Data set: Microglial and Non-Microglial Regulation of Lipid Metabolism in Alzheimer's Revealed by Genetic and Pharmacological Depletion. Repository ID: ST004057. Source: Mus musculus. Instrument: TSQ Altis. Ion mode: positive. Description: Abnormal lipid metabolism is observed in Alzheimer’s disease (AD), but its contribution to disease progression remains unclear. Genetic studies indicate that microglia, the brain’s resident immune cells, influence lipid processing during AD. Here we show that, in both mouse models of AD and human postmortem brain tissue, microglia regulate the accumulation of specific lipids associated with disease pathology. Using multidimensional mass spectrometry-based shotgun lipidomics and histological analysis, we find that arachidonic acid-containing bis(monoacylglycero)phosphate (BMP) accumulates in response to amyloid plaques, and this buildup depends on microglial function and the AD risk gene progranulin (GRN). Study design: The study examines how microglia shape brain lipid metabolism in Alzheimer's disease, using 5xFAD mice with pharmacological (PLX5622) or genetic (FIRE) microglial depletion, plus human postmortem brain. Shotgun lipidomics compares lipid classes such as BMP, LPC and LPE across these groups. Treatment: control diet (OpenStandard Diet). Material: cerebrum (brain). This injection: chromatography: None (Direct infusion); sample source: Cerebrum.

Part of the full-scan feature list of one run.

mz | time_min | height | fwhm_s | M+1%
967.9 | 6.65 | 1.7e5 | 14 | -
972.2 | 6.65 | 1.6e5 | 22 | -
662.0 | 6.65 | 1.5e5 | 6 | -
638.5 | 6.67 | 2.1e5 | 21 | -
650.9 | 6.67 | 2.0e5 | 8 | -
893.3 | 6.67 | 2.0e5 | 24 | -
950.7 | 6.67 | 1.8e5 | 19 | -
969.5 | 6.67 | 1.7e5 | 7 | -
955.4 | 6.67 | 1.5e5 | 15 | -
968.8 | 6.68 | 1.9e5 | 153 | -
937.0 | 6.68 | 1.9e5 | 10 | -
706.8 | 6.68 | 1.9e5 | 19 | -
910.0 | 6.68 | 1.8e5 | 17 | -
657.2 | 6.68 | 1.8e5 | 33 | 62
988.8 | 6.68 | 1.7e5 | 171 | -
633.7 | 6.68 | 1.6e5 | 7 | -
904.1 | 6.68 | 1.5e5 | 11 | -
663.1 | 6.69 | 2.1e5 | 10 | -
942.9 | 6.69 | 1.8e5 | 10 | -
922.7 | 6.69 | 1.7e5 | 26 | -
931.9 | 6.69 | 1.6e5 | 16 | -
980.6 | 6.69 | 1.6e5 | 4 | -
978.0 | 6.69 | 1.6e5 | 13 | -
997.8 | 6.69 | 1.3e5 | 11 | -
940.9 | 6.69 | 1.3e5 | 9 | -
603.7 | 6.71 | 2.2e5 | 10 | -
952.5 | 6.71 | 2.1e5 | 22 | -
654.8 | 6.71 | 1.8e5 | 10 | -
609.8 | 6.71 | 1.8e5 | 6 | -
660.3 | 6.71 | 1.7e5 | 17 | -
930.9 | 6.71 | 1.4e5 | 9 | -
872.8 | 6.72 | 2.0e5 | 16 | -
602.4 | 6.72 | 1.9e5 | 171 | -
957.5 | 6.72 | 1.8e5 | 22 | -
853.9 | 6.72 | 1.7e5 | 5 | -
886.2 | 6.72 | 1.7e5 | 12 | -
686.3 | 6.72 | 1.7e5 | 6 | -
964.7 | 6.72 | 1.6e5 | 145 | -
921.2 | 6.73 | 1.7e5 | 20 | -
949.6 | 6.73 | 1.7e5 | 151 | -
